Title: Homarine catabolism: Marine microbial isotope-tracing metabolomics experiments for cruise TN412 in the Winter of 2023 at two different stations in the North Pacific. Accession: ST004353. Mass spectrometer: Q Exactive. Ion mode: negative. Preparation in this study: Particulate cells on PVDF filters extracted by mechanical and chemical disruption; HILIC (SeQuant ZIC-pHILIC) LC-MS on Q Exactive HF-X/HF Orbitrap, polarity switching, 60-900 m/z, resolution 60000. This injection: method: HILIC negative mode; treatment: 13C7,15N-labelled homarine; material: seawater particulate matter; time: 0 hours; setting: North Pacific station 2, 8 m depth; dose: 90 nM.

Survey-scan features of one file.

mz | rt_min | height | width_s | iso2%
148.062 | 5.32 | 9.9e4 | 47 | -
122.071 | 5.32 | 8.6e4 | 17 | -
179.057 | 5.32 | 4.1e4 | 13 | -
191.093 | 5.34 | 9.8e4 | 28 | -
74.990 | 5.34 | 7.5e4 | 14 | -
117.020 | 5.34 | 6.9e4 | 11 | -
178.026 | 5.34 | 6.5e4 | 21 | -
211.073 | 5.34 | 6.4e4 | 4 | -
143.035 | 5.34 | 6.1e4 | 27 | -
159.030 | 5.34 | 5.7e4 | 16 | -
229.084 | 5.34 | 5.7e4 | 21 | -
146.046 | 5.34 | 4.8e4 | 12 | -
224.094 | 5.34 | 4.2e4 | 19 | -
93.000 | 5.35 | 3.1e5 | 11 | -
124.051 | 5.37 | 3.7e5 | 19 | -
144.056 | 5.37 | 3.1e5 | 22 | -
116.024 | 5.37 | 2.0e5 | 29 | -
135.055 | 5.37 | 1.5e5 | 29 | -
187.062 | 5.37 | 1.5e5 | 18 | -
146.035 | 5.37 | 1.5e5 | 12 | -
107.037 | 5.37 | 1.3e5 | 7 | -
204.089 | 5.37 | 1.0e5 | 14 | -
164.082 | 5.37 | 9.9e4 | 13 | -
203.093 | 5.37 | 9.8e4 | 13 | -
169.051 | 5.37 | 8.1e4 | 16 | -
172.070 | 5.37 | 6.6e4 | 23 | -
134.059 | 5.37 | 6.4e4 | 26 | -
112.050 | 5.37 | 6.3e4 | 28 | -
241.084 | 5.37 | 5.5e4 | 8 | -
191.057 | 5.37 | 5.5e4 | 10 | -
180.077 | 5.37 | 5.4e4 | 29 | -
377.983 | 5.37 | 5.1e4 | 6 | -
178.073 | 5.37 | 5.1e4 | 27 | -
131.043 | 5.37 | 5.0e4 | 15 | -
218.105 | 5.37 | 4.8e4 | 5 | -
158.054 | 5.37 | 4.4e4 | 15 | -
119.043 | 5.37 | 4.4e4 | 5 | -
357.062 | 5.37 | 4.1e4 | 12 | -
685.775 | 5.38 | 4.1e4 | 10 | -
67.029 | 5.44 | 2.7e5 | 30 | -
158.071 | 5.44 | 1.1e5 | 9 | -
166.062 | 5.44 | 1.0e5 | 17 | -
188.057 | 5.44 | 8.8e4 | 48 | -
137.046 | 5.44 | 8.4e4 | 9 | -
126.030 | 5.44 | 5.7e4 | 8 | -
148.070 | 5.44 | 4.4e4 | 6 | -
61.027 | 5.46 | 7.8e4 | 44 | -
140.046 | 5.46 | 7.4e4 | 31 | -
154.086 | 5.46 | 6.6e4 | 108 | -
72.992 | 5.46 | 4.8e4 | 6 | -
266.116 | 5.46 | 4.8e4 | 6 | -
162.066 | 5.47 | 2.4e5 | 20 | -
89.013 | 5.47 | 2.1e5 | 10 | -
174.078 | 5.47 | 1.4e5 | 6 | -
255.100 | 5.47 | 6.1e4 | 6 | -
176.057 | 5.47 | 5.9e4 | 24 | -
215.009 | 5.47 | 5.4e4 | 100 | -
212.017 | 5.47 | 5.1e4 | 215 | -
199.062 | 5.47 | 4.9e4 | 7 | -
131.060 | 5.47 | 4.8e4 | 16 | -
189.089 | 5.47 | 4.3e4 | 14 | -
632.793 | 5.47 | 4.2e4 | 9 | -
90.009 | 5.49 | 2.8e5 | 16 | -
121.040 | 5.49 | 1.7e5 | 29 | -
99.019 | 5.49 | 1.7e5 | 30 | -
162.078 | 5.49 | 1.5e5 | 25 | -
133.040 | 5.49 | 1.3e5 | 16 | -
114.019 | 5.49 | 1.2e5 | 17 | -
160.051 | 5.49 | 1.1e5 | 16 | -
188.093 | 5.49 | 1.0e5 | 17 | -
207.066 | 5.49 | 9.0e4 | 23 | -
142.040 | 5.49 | 8.9e4 | 9 | -
239.105 | 5.49 | 7.5e4 | 16 | -
71.013 | 5.49 | 4.0e4 | 11 | -
141.066 | 5.49 | 4.0e4 | 12 | -
157.051 | 5.50 | 3.9e5 | 17 | -
122.035 | 5.50 | 3.7e5 | 26 | -
186.078 | 5.50 | 3.6e5 | 29 | -
138.066 | 5.50 | 2.7e5 | 16 | -
86.024 | 5.50 | 2.7e5 | 28 | -
146.071 | 5.50 | 2.6e5 | 11 | -
177.078 | 5.50 | 2.3e5 | 24 | -
173.083 | 5.50 | 2.3e5 | 24 | -
108.056 | 5.50 | 2.3e5 | 16 | -
135.067 | 5.50 | 1.9e5 | 28 | -
119.060 | 5.50 | 1.6e5 | 16 | -
185.083 | 5.50 | 1.4e5 | 13 | -
173.046 | 5.50 | 1.3e5 | 5 | -
94.029 | 5.50 | 1.2e5 | 27 | -
119.024 | 5.50 | 1.1e5 | 10 | -
137.035 | 5.50 | 1.0e5 | 11 | -
61.998 | 5.50 | 1.0e5 | 181 | -
210.078 | 5.50 | 1.0e5 | 11 | -
84.027 | 5.50 | 8.6e4 | 23 | -
151.062 | 5.50 | 8.5e4 | 29 | -
93.045 | 5.50 | 8.0e4 | 27 | -
138.030 | 5.50 | 7.3e4 | 17 | -
117.045 | 5.50 | 6.5e4 | 52 | -
119.048 | 5.50 | 5.9e4 | 27 | -
200.057 | 5.50 | 5.8e4 | 21 | -
